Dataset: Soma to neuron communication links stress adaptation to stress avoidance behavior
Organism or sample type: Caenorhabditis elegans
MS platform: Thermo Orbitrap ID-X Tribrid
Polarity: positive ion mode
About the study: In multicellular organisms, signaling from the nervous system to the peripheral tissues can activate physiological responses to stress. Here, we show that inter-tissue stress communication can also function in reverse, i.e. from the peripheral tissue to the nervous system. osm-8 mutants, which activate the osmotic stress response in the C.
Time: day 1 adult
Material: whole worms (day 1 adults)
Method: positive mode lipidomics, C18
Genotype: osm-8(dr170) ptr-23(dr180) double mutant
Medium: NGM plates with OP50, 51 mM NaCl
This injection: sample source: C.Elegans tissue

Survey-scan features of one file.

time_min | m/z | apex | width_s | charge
3.79 | 736.4754 | 4.2e5 | 8 | -
3.79 | 320.2582 | 3.0e5 | 6 | -
3.79 | 452.3943 | 2.8e5 | 55 | -
3.79 | 265.2524 | 2.7e5 | 6 | -
3.79 | 592.3598 | 2.7e5 | 11 | -
3.79 | 469.2921 | 2.6e5 | 8 | -
3.79 | 381.3359 | 2.6e5 | 38 | -
3.79 | 362.9866 | 2.3e5 | 11 | -
3.79 | 800.4862 | 2.0e5 | 6 | -
3.79 | 786.4911 | 1.7e5 | 35 | -
3.79 | 862.5430 | 1.6e5 | 38 | -
3.79 | 482.4198 | 1.4e5 | 50 | -
3.79 | 283.2265 | 1.4e5 | 35 | -
3.82 | 321.2422 | 6.5e5 | 8 | -
3.82 | 338.3415 | 6.4e5 | 8 | -
3.82 | 876.5390 | 5.4e5 | 30 | 1
3.82 | 818.4960 | 5.1e5 | 9 | 1
3.82 | 427.2638 | 4.3e5 | 6 | 3
3.82 | 626.0531 | 3.7e5 | 12 | 3
3.82 | 478.4379 | 3.3e5 | 6 | -
3.82 | 356.3521 | 2.7e5 | 11 | -
3.82 | 719.4962 | 2.1e5 | 6 | -
3.82 | 750.4707 | 2.0e5 | 17 | -
3.82 | 423.3829 | 2.0e5 | 56 | -
3.82 | 948.5440 | 1.7e5 | 23 | -
3.82 | 531.2739 | 1.7e5 | 18 | -
3.82 | 656.3901 | 1.6e5 | 15 | -
3.82 | 806.5169 | 1.5e5 | 18 | -
3.82 | 600.4681 | 1.5e5 | 67 | -
3.82 | 682.7697 | 1.4e5 | 12 | -
3.82 | 774.4679 | 1.4e5 | 6 | -
3.84 | 428.3731 | 1.1e6 | 6 | -
3.84 | 688.4546 | 6.2e5 | 9 | 1
3.84 | 407.2554 | 5.4e5 | 8 | -
3.84 | 644.3917 | 3.6e5 | 15 | -
3.84 | 415.3204 | 2.9e5 | 6 | -
3.84 | 896.5619 | 2.6e5 | 26 | 1
3.84 | 900.5587 | 2.4e5 | 35 | 1
3.84 | 1023.6508 | 1.8e5 | 9 | -
3.84 | 917.5577 | 1.8e5 | 47 | -
3.84 | 898.5434 | 1.8e5 | 30 | 1
3.84 | 370.2537 | 1.8e5 | 6 | -
3.84 | 672.5250 | 1.5e5 | 9 | -
3.87 | 712.4543 | 7.2e5 | 18 | -
3.87 | 856.5329 | 6.0e5 | 55 | 1
3.87 | 704.4492 | 4.1e5 | 12 | 1
3.87 | 354.3364 | 3.7e5 | 11 | -
3.87 | 730.4653 | 3.5e5 | 9 | -
3.87 | 470.3239 | 2.9e5 | 6 | -
3.87 | 692.4490 | 2.8e5 | 8 | -
3.87 | 299.2578 | 2.7e5 | 14 | -
3.87 | 706.4659 | 2.1e5 | 9 | -
3.87 | 882.0614 | 2.1e5 | 9 | -
3.87 | 690.4708 | 2.0e5 | 9 | -
3.87 | 788.5064 | 2.0e5 | 21 | -
3.90 | 660.4230 | 6.6e5 | 18 | 1
3.90 | 674.4388 | 4.5e5 | 26 | -
3.90 | 838.5223 | 4.5e5 | 26 | 1
3.90 | 938.5759 | 4.0e5 | 14 | 2
3.90 | 796.9866 | 3.8e5 | 6 | 2
3.90 | 826.5225 | 3.4e5 | 44 | 1
3.90 | 650.4389 | 2.5e5 | 12 | -
3.90 | 454.3887 | 2.5e5 | 11 | -
3.90 | 628.4990 | 2.1e5 | 35 | -
3.92 | 1069.6811 | 5.1e5 | 8 | -
3.92 | 888.5621 | 3.8e5 | 32 | 2
3.92 | 794.4962 | 3.0e5 | 18 | 1
3.92 | 584.4729 | 2.7e5 | 44 | -
3.92 | 444.4044 | 2.4e5 | 12 | -
3.95 | 828.5380 | 5.0e5 | 49 | 1
3.95 | 854.0025 | 5.0e5 | 8 | 2
3.95 | 803.9947 | 2.8e5 | 11 | 2
3.95 | 256.2633 | 2.6e5 | 74 | -
3.95 | 570.0052 | 2.2e5 | 11 | -
3.95 | 782.4966 | 1.5e5 | 12 | -
3.95 | 973.1412 | 1.5e5 | 12 | 2
3.97 | 714.4712 | 6.2e5 | 17 | -
3.97 | 986.1311 | 6.1e5 | 6 | 2
3.97 | 832.5333 | 4.1e5 | 46 | 1
3.97 | 657.7566 | 3.8e5 | 6 | 3
3.97 | 554.1755 | 2.7e5 | 8 | -
3.97 | 832.5115 | 2.6e5 | 12 | 1
3.97 | 714.8072 | 2.5e5 | 8 | -
3.97 | 714.1385 | 2.5e5 | 9 | -
3.97 | 371.1010 | 2.3e5 | 6 | -
3.97 | 1071.2065 | 2.3e5 | 9 | -
3.97 | 593.0488 | 2.0e5 | 14 | -
3.97 | 536.3578 | 1.4e5 | 8 | -
4.00 | 676.4178 | 6.1e5 | 14 | 1
4.00 | 678.4340 | 4.6e5 | 8 | -
4.00 | 540.4467 | 3.4e5 | 20 | -
4.00 | 858.5488 | 3.2e5 | 43 | 1
4.00 | 592.3968 | 2.9e5 | 6 | -
4.00 | 512.4669 | 2.5e5 | 6 | -
4.00 | 326.3052 | 2.3e5 | 6 | -
4.00 | 764.4853 | 1.6e5 | 8 | -
4.00 | 790.5223 | 1.5e5 | 23 | 1
4.00 | 906.5686 | 1.4e5 | 40 | -
4.02 | 622.4073 | 4.2e5 | 9 | 1
4.02 | 508.3389 | 3.3e5 | 5 | -
4.02 | 713.4578 | 3.0e5 | 18 | -
4.02 | 632.3913 | 3.0e5 | 11 | -
4.02 | 762.4905 | 2.1e5 | 6 | -
4.02 | 387.3103 | 1.7e5 | 6 | -
4.02 | 882.5476 | 1.7e5 | 32 | -
4.05 | 870.5483 | 1.4e6 | 49 | 1
4.05 | 550.3863 | 9.3e5 | 8 | 1
4.05 | 854.5534 | 8.3e5 | 49 | 1
4.05 | 452.3133 | 4.2e5 | 6 | -
4.05 | 878.5540 | 3.4e5 | 41 | 1
4.05 | 476.3195 | 2.6e5 | 20 | -
4.05 | 568.3628 | 1.9e5 | 11 | -
4.07 | 852.5377 | 1.2e6 | 30 | 1
4.07 | 726.4699 | 1.1e6 | 8 | 1
4.07 | 331.2054 | 7.5e5 | 8 | -
4.07 | 814.5225 | 5.7e5 | 18 | 1
4.07 | 353.3412 | 4.5e5 | 58 | -
4.07 | 830.5176 | 4.3e5 | 44 | 1
4.07 | 820.5118 | 3.9e5 | 20 | 1
4.07 | 496.4204 | 3.6e5 | 55 | -
4.07 | 715.4740 | 2.4e5 | 15 | -
4.07 | 347.2941 | 2.1e5 | 6 | -
4.07 | 808.5116 | 1.8e5 | 29 | -
4.10 | 559.3948 | 1.5e6 | 8 | 1
4.10 | 448.3629 | 1.3e6 | 8 | 1
4.10 | 453.3182 | 1.3e6 | 8 | 1
4.10 | 951.1283 | 1.1e6 | 17 | 2
4.10 | 501.3419 | 9.3e5 | 6 | 1
4.10 | 634.4215 | 9.2e5 | 14 | 3
4.10 | 413.3258 | 8.8e5 | 8 | 1
4.10 | 588.4466 | 8.3e5 | 8 | 1
4.10 | 1069.6810 | 6.4e5 | 6 | 1
4.10 | 441.3207 | 6.2e5 | 8 | -
4.10 | 431.3363 | 6.2e5 | 6 | -
4.10 | 872.5631 | 6.0e5 | 55 | 1
4.10 | 384.3470 | 5.8e5 | 6 | -
4.10 | 476.3942 | 4.9e5 | 6 | -
4.10 | 535.3439 | 4.5e5 | 8 | 2
4.10 | 434.0319 | 3.5e5 | 9 | -
4.10 | 544.3840 | 3.4e5 | 8 | -
4.10 | 381.2995 | 2.7e5 | 8 | -
4.10 | 602.4622 | 2.6e5 | 8 | -
4.10 | 560.4151 | 2.3e5 | 6 | -
4.10 | 476.0678 | 2.3e5 | 18 | 2
4.10 | 770.4959 | 2.2e5 | 23 | 1
4.10 | 440.4095 | 2.2e5 | 18 | -
4.12 | 578.0390 | 1.6e6 | 9 | 3
4.12 | 700.4542 | 1.3e6 | 14 | 1
4.12 | 868.0594 | 6.1e5 | 15 | -
4.12 | 816.5385 | 2.9e5 | 27 | 1
4.12 | 433.7811 | 2.7e5 | 14 | -
4.12 | 580.3597 | 1.9e5 | 8 | -
4.12 | 442.3888 | 1.8e5 | 59 | -
4.12 | 347.2260 | 1.8e5 | 17 | -
4.15 | 676.4542 | 7.6e5 | 12 | 1
4.15 | 728.4861 | 5.9e5 | 8 | 1
4.15 | 1133.7200 | 4.3e5 | 6 | 1
4.15 | 772.5117 | 2.4e5 | 56 | -
4.15 | 454.3999 | 1.6e5 | 6 | -
4.17 | 900.5336 | 1.1e6 | 8 | 1
4.17 | 840.5164 | 1.1e6 | 9 | 1
4.17 | 450.7708 | 5.2e5 | 8 | -
4.17 | 567.3636 | 4.1e5 | 6 | 2
4.17 | 738.4701 | 2.3e5 | 11 | -
4.17 | 664.4183 | 1.6e5 | 14 | -
4.17 | 918.5687 | 1.4e5 | 61 | -
4.20 | 509.3441 | 3.5e5 | 9 | -
4.20 | 504.3892 | 2.6e5 | 12 | -
4.20 | 1080.1655 | 2.5e5 | 14 | 2
4.20 | 616.3666 | 2.3e5 | 8 | -
4.20 | 880.5082 | 1.8e5 | 14 | -
4.20 | 532.4206 | 1.4e5 | 12 | -
4.20 | 777.1624 | 1.4e5 | 11 | -
4.22 | 846.5487 | 4.8e5 | 29 | 1
4.22 | 860.5642 | 3.0e5 | 15 | 1
4.22 | 334.3103 | 1.3e5 | 6 | -
4.25 | 579.0421 | 3.2e5 | 14 | -
4.25 | 814.5588 | 2.9e5 | 23 | -
4.25 | 606.4121 | 2.6e5 | 6 | -
4.25 | 720.7805 | 2.5e5 | 12 | 3
4.25 | 804.5376 | 1.7e5 | 24 | -
4.25 | 880.5689 | 1.7e5 | 46 | -
4.25 | 753.4883 | 1.4e5 | 15 | -
4.28 | 521.6568 | 7.9e5 | 8 | 3
4.28 | 606.3757 | 3.5e5 | 8 | 1
4.28 | 702.4700 | 2.6e5 | 12 | 1
4.28 | 758.4968 | 2.4e5 | 11 | 1
4.28 | 538.3864 | 2.3e5 | 8 | -
4.28 | 778.5018 | 2.0e5 | 11 | -
4.28 | 395.3514 | 1.9e5 | 15 | -
4.28 | 844.5691 | 1.8e5 | 17 | -
4.28 | 379.3568 | 1.4e5 | 21 | -
4.30 | 480.3445 | 9.2e5 | 6 | -
4.30 | 834.5273 | 8.0e5 | 26 | 1
4.30 | 840.5381 | 4.3e5 | 44 | 1
4.30 | 1081.1686 | 2.1e5 | 14 | -
4.30 | 1030.1572 | 1.7e5 | 17 | 2
4.30 | 331.2055 | 1.7e5 | 6 | -
4.30 | 938.5755 | 1.7e5 | 9 | 2
4.30 | 690.4701 | 1.5e5 | 14 | -
4.30 | 468.4407 | 1.5e5 | 81 | -
4.30 | 498.4515 | 1.4e5 | 56 | -
4.33 | 830.5535 | 6.3e5 | 21 | 1
4.33 | 796.5116 | 6.2e5 | 23 | 1
4.33 | 816.5170 | 4.0e5 | 12 | 1
4.33 | 752.1491 | 2.6e5 | 6 | 3
4.33 | 792.5379 | 2.5e5 | 12 | 1
4.33 | 995.5918 | 2.4e5 | 9 | 2
4.33 | 1127.7207 | 2.1e5 | 6 | 2
4.33 | 718.4650 | 2.0e5 | 12 | -
4.33 | 843.5576 | 1.7e5 | 35 | -
4.33 | 808.8660 | 1.6e5 | 11 | 3
4.33 | 658.4075 | 1.4e5 | 9 | -
4.33 | 564.3631 | 1.4e5 | 8 | -
4.35 | 398.3990 | 4.6e5 | 8 | -
4.35 | 608.3918 | 2.1e5 | 6 | -
4.38 | 431.3840 | 6.0e5 | 11 | -
4.38 | 654.3317 | 2.5e5 | 8 | -
4.38 | 444.3793 | 1.8e5 | 11 | -
4.38 | 408.3082 | 1.8e5 | 15 | -
4.40 | 399.3103 | 9.4e5 | 8 | 1
4.40 | 444.3681 | 4.5e5 | 8 | -
4.40 | 421.2919 | 2.1e5 | 6 | -
4.40 | 776.5432 | 1.7e5 | 17 | -
4.40 | 1031.1604 | 1.5e5 | 15 | -
4.40 | 804.5167 | 1.4e5 | 21 | -
4.43 | 496.3396 | 4.5e5 | 8 | -
4.43 | 874.5797 | 3.7e5 | 15 | 1
4.43 | 945.5842 | 2.2e5 | 11 | 2
4.45 | 355.2266 | 5.3e5 | 8 | -
4.45 | 822.5280 | 3.7e5 | 32 | 1
4.48 | 884.5640 | 4.2e5 | 56 | 1
4.50 | 766.5012 | 5.6e5 | 8 | 1
4.50 | 646.4070 | 3.4e5 | 6 | -
4.50 | 773.5151 | 1.3e5 | 41 | -
4.53 | 860.5426 | 1.2e6 | 23 | 1
4.53 | 856.5684 | 4.1e5 | 36 | 1
4.53 | 803.5626 | 2.6e5 | 23 | -
4.53 | 792.5175 | 2.1e5 | 18 | 1
4.53 | 728.4858 | 1.9e5 | 12 | -
4.53 | 478.2643 | 1.5e5 | 163 | -
4.53 | 754.5012 | 1.3e5 | 30 | -
4.55 | 740.4857 | 4.3e5 | 8 | 1
4.55 | 784.5118 | 3.7e5 | 14 | 1
4.58 | 399.3102 | 8.2e5 | 8 | 1
4.58 | 496.3395 | 5.3e5 | 6 | -
4.58 | 676.9331 | 4.2e5 | 8 | 2
4.58 | 547.1132 | 3.3e5 | 12 | -
4.58 | 490.3264 | 3.1e5 | 6 | -
4.60 | 1008.1441 | 1.5e6 | 8 | 2
4.60 | 842.5319 | 8.5e5 | 30 | 1
4.60 | 818.5539 | 8.3e5 | 14 | 1
4.60 | 673.1006 | 7.9e5 | 17 | -
4.60 | 728.8140 | 5.7e5 | 12 | 3
4.60 | 1092.7178 | 4.9e5 | 14 | 2
4.60 | 810.5274 | 4.5e5 | 36 | 1
4.60 | 504.5757 | 3.4e5 | 9 | -
4.60 | 546.8623 | 2.8e5 | 12 | 2
4.60 | 1353.8623 | 2.0e5 | 8 | -
4.60 | 432.3874 | 1.5e5 | 26 | -
4.63 | 672.4322 | 9.8e5 | 9 | 1
4.63 | 774.5274 | 4.2e5 | 32 | -
4.63 | 395.3881 | 2.6e5 | 52 | -
4.63 | 742.5022 | 2.5e5 | 9 | 1
4.63 | 1222.2567 | 1.4e5 | 24 | -
4.65 | 812.5433 | 8.2e5 | 27 | 1
4.65 | 474.3134 | 7.0e5 | 6 | -
4.65 | 519.3708 | 4.4e5 | 6 | -
4.65 | 385.2371 | 4.1e5 | 8 | -
4.65 | 367.2266 | 2.9e5 | 8 | -
4.65 | 561.4179 | 2.6e5 | 6 | -
4.65 | 486.3574 | 2.2e5 | 8 | -
4.65 | 528.4044 | 2.0e5 | 6 | -
4.65 | 760.5119 | 1.8e5 | 39 | -
4.65 | 886.5784 | 1.6e5 | 49 | 1
4.65 | 768.5169 | 1.6e5 | 59 | -
4.68 | 902.3937 | 9.4e5 | 8 | 1
4.68 | 628.1943 | 3.6e5 | 8 | 1
4.68 | 885.3665 | 2.8e5 | 8 | 1
4.68 | 930.4250 | 2.7e5 | 6 | -
4.71 | 802.5591 | 4.8e5 | 26 | -
4.73 | 456.4043 | 1.9e5 | 11 | -
4.73 | 775.5310 | 1.8e5 | 39 | -
4.76 | 786.5277 | 2.9e5 | 55 | 1
4.76 | 635.4098 | 1.5e5 | 6 | -
4.76 | 526.4461 | 1.3e5 | 6 | -
4.78 | 672.7663 | 1.1e6 | 8 | -
4.78 | 818.5322 | 1.0e6 | 14 | 1
4.78 | 457.2865 | 4.1e5 | 6 | -
4.78 | 504.8265 | 3.9e5 | 6 | -
4.78 | 846.8757 | 2.7e5 | 6 | -
4.78 | 847.2104 | 1.7e5 | 6 | -
4.78 | 756.5166 | 1.6e5 | 29 | -
4.81 | 800.5433 | 9.0e5 | 38 | 1
4.81 | 616.0495 | 8.4e5 | 8 | 3
4.81 | 780.5168 | 7.6e5 | 9 | 1
4.81 | 404.2640 | 4.8e5 | 166 | -
4.81 | 1137.1805 | 2.0e5 | 9 | 2
4.81 | 462.2890 | 1.4e5 | 6 | -
4.83 | 798.5275 | 1.1e6 | 12 | 1
4.83 | 816.5741 | 5.4e5 | 24 | 1
4.83 | 392.2277 | 4.7e5 | 321 | -
4.83 | 676.9329 | 4.4e5 | 8 | 2
4.83 | 708.9527 | 3.8e5 | 6 | 2
4.83 | 840.5155 | 3.4e5 | 15 | 1
4.83 | 842.5539 | 3.0e5 | 15 | -
4.83 | 1352.8593 | 2.8e5 | 8 | 1
4.83 | 450.2694 | 2.0e5 | 196 | -
4.83 | 806.5536 | 1.4e5 | 18 | -
4.86 | 832.5693 | 1.1e6 | 14 | 1
4.86 | 449.3371 | 3.2e5 | 15 | 1
4.86 | 329.1568 | 3.1e5 | 11 | -
4.86 | 762.5275 | 3.1e5 | 15 | 1
4.86 | 339.1411 | 3.0e5 | 15 | -
4.86 | 415.1937 | 2.4e5 | 9 | -
4.86 | 383.1674 | 2.4e5 | 35 | -
4.86 | 345.1517 | 2.3e5 | 15 | -
4.86 | 283.1149 | 2.3e5 | 14 | -
4.86 | 820.5111 | 2.2e5 | 11 | 1
4.86 | 357.1518 | 2.1e5 | 11 | -
4.86 | 441.2092 | 2.0e5 | 17 | -
4.86 | 803.5420 | 2.0e5 | 14 | 1
4.86 | 443.2249 | 2.0e5 | 20 | -
4.86 | 369.1881 | 1.9e5 | 20 | -
4.86 | 411.1986 | 1.9e5 | 14 | -
4.86 | 430.2432 | 1.8e5 | 150 | -
4.86 | 459.2198 | 1.8e5 | 20 | -
4.86 | 383.2043 | 1.7e5 | 20 | -
4.86 | 471.2199 | 1.7e5 | 12 | -
4.86 | 422.2382 | 1.5e5 | 160 | -
4.86 | 387.1990 | 1.5e5 | 17 | -
4.86 | 369.1518 | 1.4e5 | 20 | -
4.86 | 337.1618 | 1.4e5 | 15 | -
4.86 | 864.5136 | 1.4e5 | 14 | -
4.88 | 411.2891 | 8.3e5 | 8 | -
4.88 | 1183.7120 | 8.3e5 | 8 | 1
4.88 | 521.2904 | 7.6e5 | 8 | 1
4.88 | 592.3594 | 6.3e5 | 8 | 2
4.88 | 355.2266 | 5.2e5 | 6 | -
4.88 | 380.2276 | 4.7e5 | 173 | -
4.88 | 385.1830 | 3.7e5 | 14 | -
4.88 | 341.1567 | 3.2e5 | 15 | -
4.88 | 397.1830 | 2.9e5 | 14 | -
4.88 | 425.2144 | 2.5e5 | 12 | -
4.88 | 381.1881 | 2.2e5 | 18 | -
4.88 | 353.1568 | 2.1e5 | 11 | -
4.88 | 323.1462 | 2.1e5 | 17 | -
4.88 | 367.1724 | 2.1e5 | 23 | -
4.88 | 368.2277 | 2.0e5 | 143 | -
4.88 | 399.1986 | 1.9e5 | 12 | -
4.88 | 455.2248 | 1.9e5 | 14 | -
4.88 | 419.1885 | 1.8e5 | 11 | -
4.88 | 499.2511 | 1.7e5 | 15 | -
4.88 | 403.1936 | 1.7e5 | 12 | -
4.88 | 534.3268 | 1.7e5 | 103 | -
4.88 | 313.1628 | 1.6e5 | 35 | -
4.88 | 297.1303 | 1.6e5 | 14 | -
4.88 | 327.1411 | 1.6e5 | 85 | -
4.88 | 410.2381 | 1.5e5 | 62 | -
4.88 | 332.2430 | 1.5e5 | 160 | -
4.88 | 781.8341 | 1.5e5 | 14 | 3
4.88 | 888.5948 | 1.5e5 | 15 | -
4.88 | 309.1306 | 1.4e5 | 53 | -
4.91 | 494.2957 | 2.2e5 | 155 | -
4.91 | 485.3136 | 1.9e5 | 6 | -
4.91 | 483.2558 | 1.5e5 | 40 | -
4.93 | 379.3180 | 1.3e6 | 8 | 1
4.93 | 402.3938 | 9.2e5 | 6 | -
4.93 | 357.3361 | 8.5e5 | 8 | -
4.93 | 279.3044 | 7.8e5 | 8 | 1
4.93 | 413.3047 | 5.9e5 | 8 | 1
4.93 | 339.3255 | 4.3e5 | 8 | -
4.93 | 297.3150 | 3.5e5 | 6 | -
4.93 | 455.3341 | 2.4e5 | 9 | -
4.93 | 552.4022 | 2.4e5 | 6 | -
4.93 | 733.5721 | 2.0e5 | 6 | -
4.96 | 295.2993 | 6.4e5 | 6 | -
4.96 | 400.3782 | 3.1e5 | 8 | -
4.96 | 355.3204 | 2.9e5 | 6 | -
4.96 | 744.5171 | 1.4e5 | 20 | -
4.98 | 862.5585 | 9.7e5 | 18 | 1
4.98 | 360.2318 | 6.6e5 | 8 | -
4.98 | 284.2946 | 6.3e5 | 8 | 1
5.01 | 480.3445 | 3.5e5 | 6 | -
5.03 | 412.4146 | 4.8e5 | 8 | -
5.06 | 458.3262 | 5.4e5 | 8 | 1
5.06 | 788.5431 | 4.4e5 | 29 | -
5.06 | 770.5325 | 2.3e5 | 36 | -
5.06 | 529.3439 | 2.1e5 | 6 | -
5.11 | 814.5588 | 1.6e6 | 21 | 1
5.11 | 510.3550 | 9.7e5 | 8 | 1
5.11 | 870.5839 | 1.3e5 | 43 | -
5.14 | 482.3601 | 2.4e5 | 6 | -
5.14 | 790.5225 | 1.7e5 | 20 | -
5.16 | 806.5329 | 5.8e5 | 11 | 1
5.16 | 432.3316 | 4.2e5 | 41 | -
5.16 | 845.5513 | 2.7e5 | 36 | -
5.16 | 407.2470 | 1.3e5 | 154 | -
5.19 | 744.4317 | 1.0e6 | 9 | 1
5.19 | 716.4003 | 7.8e5 | 9 | 1
